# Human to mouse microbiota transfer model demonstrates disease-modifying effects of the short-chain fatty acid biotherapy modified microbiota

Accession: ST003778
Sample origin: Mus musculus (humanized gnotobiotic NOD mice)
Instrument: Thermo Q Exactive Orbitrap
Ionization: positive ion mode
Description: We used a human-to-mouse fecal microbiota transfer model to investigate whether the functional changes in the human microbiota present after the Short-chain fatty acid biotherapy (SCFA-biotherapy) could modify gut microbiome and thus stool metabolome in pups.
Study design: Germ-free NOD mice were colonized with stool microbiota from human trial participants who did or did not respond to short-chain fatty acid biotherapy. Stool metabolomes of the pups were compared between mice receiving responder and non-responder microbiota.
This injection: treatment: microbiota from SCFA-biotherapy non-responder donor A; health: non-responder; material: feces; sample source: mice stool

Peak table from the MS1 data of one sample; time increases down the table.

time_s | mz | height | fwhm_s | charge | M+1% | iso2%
203 | 469.2938 | 2.8e6 | 27 | 1 | 31 | -
203 | 496.3120 | 2.1e6 | 25 | - | - | -
203 | 464.3808 | 2.0e6 | 34 | - | - | -
203 | 151.0761 | 1.8e6 | 33 | - | - | -
203 | 733.5755 | 1.8e6 | 22 | - | - | -
203 | 417.3373 | 1.8e6 | 37 | - | - | -
203 | 573.4025 | 1.6e6 | 36 | - | - | -
203 | 482.4071 | 1.6e6 | 44 | - | - | -
203 | 438.3804 | 1.5e6 | 24 | - | - | -
203 | 762.5940 | 9.8e5 | 28 | - | - | -
203 | 958.6474 | 9.0e5 | 36 | - | - | -
203 | 791.5773 | 8.7e5 | 29 | - | - | -
204 | 735.5813 | 3.6e6 | 22 | - | - | -
204 | 479.3733 | 2.7e6 | 61 | 1 | 41 | -
204 | 452.3737 | 2.2e6 | 61 | - | - | -
204 | 664.5001 | 2.0e6 | 21 | 1 | 49 | -
204 | 528.3310 | 1.7e6 | 26 | - | - | -
204 | 364.2854 | 1.2e6 | 13 | - | - | -
204 | 509.2885 | 1.2e6 | 21 | - | - | -
204 | 444.3545 | 1.1e6 | 21 | - | - | -
205 | 403.2849 | 4.0e6 | 49 | - | - | -
205 | 732.5573 | 2.5e6 | 26 | - | - | -
205 | 485.2890 | 2.1e6 | 26 | - | - | -
205 | 339.2897 | 1.8e6 | 36 | - | - | -
205 | 412.3661 | 1.8e6 | 71 | - | - | -
205 | 338.2777 | 1.6e6 | 32 | - | - | -
205 | 419.2434 | 1.0e6 | 19 | - | - | -
205 | 650.4768 | 9.5e5 | 30 | - | - | -
206 | 396.3116 | 4.2e6 | 66 | - | - | -
206 | 401.3421 | 3.4e6 | 82 | - | - | -
206 | 447.3835 | 2.3e6 | 34 | 1 | 39 | -
206 | 386.3503 | 1.6e6 | 67 | - | - | -
206 | 398.3275 | 1.5e6 | 28 | - | - | -
206 | 512.3057 | 1.4e6 | 26 | - | - | -
206 | 499.3049 | 1.1e6 | 13 | - | - | -
206 | 559.3864 | 9.8e5 | 13 | - | - | -
206 | 487.1944 | 8.8e5 | 22 | - | - | -
207 | 362.2701 | 2.6e6 | 20 | 1 | 25 | -
207 | 379.2849 | 1.9e6 | 33 | - | - | -
207 | 265.2534 | 1.5e6 | 28 | - | - | -
207 | 319.2271 | 1.1e6 | 79 | - | - | -
207 | 345.2436 | 9.7e5 | 42 | - | - | -
207 | 445.3337 | 8.8e5 | 27 | - | - | -
208 | 467.2774 | 2.7e6 | 19 | - | - | -
208 | 443.3529 | 2.4e6 | 58 | - | - | -
208 | 462.3635 | 1.7e6 | 42 | - | - | -
208 | 365.2693 | 9.0e5 | 29 | - | - | -
208 | 471.2731 | 4.8e6 | 22 | 1 | 30 | -
208 | 327.2326 | 3.8e6 | 20 | - | - | -
208 | 455.2786 | 3.6e6 | 28 | 1 | 29 | -
208 | 245.2269 | 2.5e6 | 43 | - | - | -
208 | 465.3928 | 1.3e6 | 43 | - | - | -
209 | 217.1592 | 4.3e6 | 53 | 1 | 19 | -
209 | 377.2675 | 4.0e6 | 37 | 1 | 41 | -
209 | 312.2540 | 2.9e6 | 21 | - | - | -
209 | 488.2752 | 2.7e6 | 23 | - | - | -
209 | 388.3067 | 2.7e6 | 55 | - | - | -
209 | 453.2618 | 1.6e6 | 34 | 1 | 37 | -
209 | 413.3425 | 1.6e6 | 53 | - | - | -
209 | 483.2724 | 1.5e6 | 26 | - | - | -
209 | 395.2973 | 1.4e6 | 34 | - | - | -
209 | 298.2743 | 1.3e6 | 39 | - | - | -
209 | 443.3179 | 1.1e6 | 55 | - | - | -
209 | 347.2607 | 1.0e6 | 33 | - | - | -
209 | 175.1487 | 9.8e5 | 16 | - | - | -
209 | 455.3160 | 8.9e5 | 24 | - | - | -
210 | 357.3014 | 4.1e6 | 27 | 1 | 24 | -
210 | 375.3302 | 1.8e6 | 28 | - | - | -
210 | 301.2744 | 1.3e6 | 15 | - | - | -
211 | 537.2860 | 3.1e6 | 37 | - | - | -
211 | 278.2203 | 2.1e6 | 21 | - | - | -
211 | 946.5288 | 2.0e6 | 25 | 1 | 51 | -
211 | 343.2274 | 1.2e6 | 33 | - | - | -
211 | 288.2539 | 1.2e6 | 14 | - | - | -
211 | 259.1911 | 1.1e6 | 80 | - | - | -
212 | 597.3293 | 4.4e6 | 32 | 1 | 38 | -
212 | 315.2717 | 1.3e6 | 24 | - | - | -
212 | 489.2794 | 9.5e5 | 22 | - | - | -
213 | 329.2495 | 1.7e6 | 28 | - | - | -
213 | 294.2433 | 9.1e5 | 31 | - | - | -
213 | 457.2579 | 8.7e5 | 16 | - | - | -
214 | 280.2360 | 3.5e6 | 33 | - | - | -
214 | 294.2152 | 1.1e6 | 13 | - | - | -
214 | 478.3570 | 1.0e6 | 49 | - | - | -
214 | 572.3970 | 9.5e5 | 34 | - | - | -
214 | 322.2746 | 8.9e5 | 34 | - | - | -
215 | 328.2502 | 2.1e6 | 23 | - | - | -
215 | 325.2377 | 1.9e6 | 24 | - | - | -
215 | 431.3152 | 1.4e6 | 41 | - | - | -
215 | 386.2909 | 1.2e6 | 35 | - | - | -
215 | 697.3147 | 1.2e6 | 71 | - | - | -
215 | 525.3103 | 1.2e6 | 25 | - | - | -
215 | 476.3763 | 9.8e5 | 68 | - | - | -
215 | 494.3865 | 9.4e5 | 62 | - | - | -
215 | 249.1854 | 8.9e5 | 16 | - | - | -
216 | 298.2470 | 3.7e6 | 28 | - | - | -
216 | 311.2222 | 3.0e6 | 27 | - | - | -
216 | 296.2585 | 2.1e6 | 33 | - | - | -
216 | 545.3360 | 1.6e6 | 23 | - | - | -
216 | 636.4001 | 1.5e6 | 44 | - | - | -
216 | 414.1961 | 1.3e6 | 38 | - | - | -
216 | 307.1910 | 9.3e5 | 19 | - | - | -
217 | 354.2726 | 3.1e6 | 56 | - | - | -
217 | 397.3137 | 1.6e6 | 66 | - | - | -
217 | 219.1749 | 1.4e6 | 77 | - | - | -
217 | 555.2829 | 1.2e6 | 23 | - | - | -
217 | 301.2170 | 1.2e6 | 31 | - | - | -
217 | 389.3082 | 1.2e6 | 73 | - | - | -
217 | 335.2588 | 1.2e6 | 34 | - | - | -
217 | 325.2933 | 1.1e6 | 64 | - | - | -
218 | 433.2421 | 3.9e6 | 51 | - | - | -
218 | 275.2011 | 2.0e6 | 24 | - | - | -
218 | 514.2915 | 2.0e6 | 25 | - | - | -
218 | 411.3271 | 1.4e6 | 64 | - | - | -
218 | 481.3884 | 1.3e6 | 45 | - | - | -
218 | 696.3112 | 3.6e6 | 63 | - | - | -
218 | 660.5065 | 1.5e6 | 25 | - | - | -
218 | 371.2789 | 1.3e6 | 29 | - | - | -
218 | 109.1014 | 1.1e6 | 77 | - | - | -
218 | 425.3072 | 1.1e6 | 60 | - | - | -
218 | 313.2014 | 1.1e6 | 14 | - | - | -
218 | 571.3504 | 1.1e6 | 22 | - | - | -
218 | 768.9795 | 1.1e6 | 17 | - | - | -
218 | 439.3225 | 1.0e6 | 38 | - | - | -
218 | 457.2967 | 1.0e6 | 6 | - | - | -
219 | 569.3366 | 2.2e6 | 52 | - | - | -
219 | 459.3479 | 2.1e6 | 54 | - | - | -
219 | 533.3418 | 1.4e6 | 30 | - | - | -
219 | 417.2987 | 9.3e5 | 23 | - | - | -
220 | 548.3549 | 1.3e6 | 28 | - | - | -
221 | 324.2902 | 4.4e6 | 63 | - | - | -
221 | 526.3145 | 3.7e6 | 30 | 1 | 28 | -
221 | 313.2381 | 3.2e6 | 32 | - | - | -
221 | 295.1914 | 2.5e6 | 17 | - | - | -
221 | 369.2636 | 2.1e6 | 53 | - | - | -
221 | 261.2217 | 1.9e6 | 37 | - | - | -
221 | 448.2517 | 1.7e6 | 23 | - | - | -
221 | 159.0655 | 1.1e6 | 24 | - | - | -
221 | 503.1896 | 1.0e6 | 21 | - | - | -
221 | 615.3405 | 1.0e6 | 18 | - | - | -
221 | 171.1382 | 9.7e5 | 10 | - | - | -
222 | 316.2573 | 3.7e6 | 16 | - | - | -
222 | 277.1808 | 2.0e6 | 14 | - | - | -
222 | 149.0968 | 1.2e6 | 80 | - | - | -
222 | 334.2958 | 1.2e6 | 25 | - | - | -
222 | 477.3581 | 1.2e6 | 52 | - | - | -
222 | 680.9284 | 1.1e6 | 22 | - | - | -
222 | 658.9153 | 1.0e6 | 19 | - | - | -
222 | 404.3020 | 1.0e6 | 28 | - | - | -
222 | 307.2637 | 9.4e5 | 24 | - | - | -
222 | 344.2434 | 9.1e5 | 9 | - | - | -
223 | 236.1134 | 4.2e6 | 17 | - | - | -
223 | 547.3508 | 2.4e6 | 31 | - | - | -
223 | 703.4097 | 1.9e6 | 21 | - | - | -
223 | 488.2405 | 1.5e6 | 23 | - | - | -
223 | 177.0551 | 1.4e6 | 41 | - | - | -
223 | 189.1281 | 1.3e6 | 43 | - | - | -
223 | 542.4074 | 1.1e6 | 29 | - | - | -
223 | 458.2298 | 1.0e6 | 18 | - | - | -
223 | 494.3542 | 9.9e5 | 31 | - | - | -
223 | 556.3863 | 9.5e5 | 24 | - | - | -
223 | 476.3421 | 8.9e5 | 44 | - | - | -
224 | 557.2974 | 1.9e6 | 28 | - | - | -
224 | 425.3426 | 1.5e6 | 68 | - | - | -
224 | 416.2539 | 1.1e6 | 23 | - | - | -
224 | 352.2548 | 9.6e5 | 50 | - | - | -
224 | 812.5060 | 8.9e5 | 6 | - | - | -
225 | 280.2639 | 4.1e6 | 69 | 1 | 22 | -
225 | 484.2689 | 2.5e6 | 24 | - | - | -
225 | 658.4124 | 1.9e6 | 40 | - | - | -
225 | 634.3591 | 1.5e6 | 48 | - | - | -
225 | 326.3062 | 1.4e6 | 61 | - | - | -
225 | 492.2993 | 1.2e6 | 24 | - | - | -
225 | 475.3428 | 1.2e6 | 61 | - | - | -
225 | 367.2483 | 1.2e6 | 54 | - | - | -
225 | 223.1698 | 1.0e6 | 27 | - | - | -
225 | 514.3736 | 1.0e6 | 10 | - | - | -
225 | 587.3064 | 9.7e5 | 41 | - | - | -
225 | 559.3131 | 9.7e5 | 20 | - | - | -
226 | 702.4034 | 3.8e6 | 28 | - | - | -
226 | 376.2599 | 2.0e6 | 29 | - | - | -
226 | 257.2674 | 1.2e6 | 28 | - | - | -
226 | 724.9540 | 1.1e6 | 33 | - | - | -
226 | 123.1171 | 9.2e5 | 27 | - | - | -
226 | 233.1752 | 9.1e5 | 19 | - | - | -
227 | 351.2532 | 4.7e6 | 57 | - | - | -
227 | 235.1697 | 2.6e6 | 65 | - | - | -
227 | 287.2223 | 2.2e6 | 45 | - | - | -
227 | 518.3509 | 1.9e6 | 19 | - | - | -
227 | 457.3327 | 1.8e6 | 33 | - | - | -
227 | 199.1699 | 1.7e6 | 63 | - | - | -
227 | 441.3378 | 1.7e6 | 58 | - | - | -
227 | 149.0237 | 1.6e6 | 25 | - | - | -
227 | 279.1592 | 1.4e6 | 80 | - | - | -
227 | 506.3576 | 1.4e6 | 42 | - | - | -
227 | 405.3011 | 1.2e6 | 39 | - | - | -
227 | 648.5152 | 1.2e6 | 34 | - | - | -
227 | 474.3028 | 1.1e6 | 33 | 3 | 66 | -
227 | 282.2530 | 1.1e6 | 48 | - | - | -
227 | 359.2221 | 9.0e5 | 8 | - | - | -
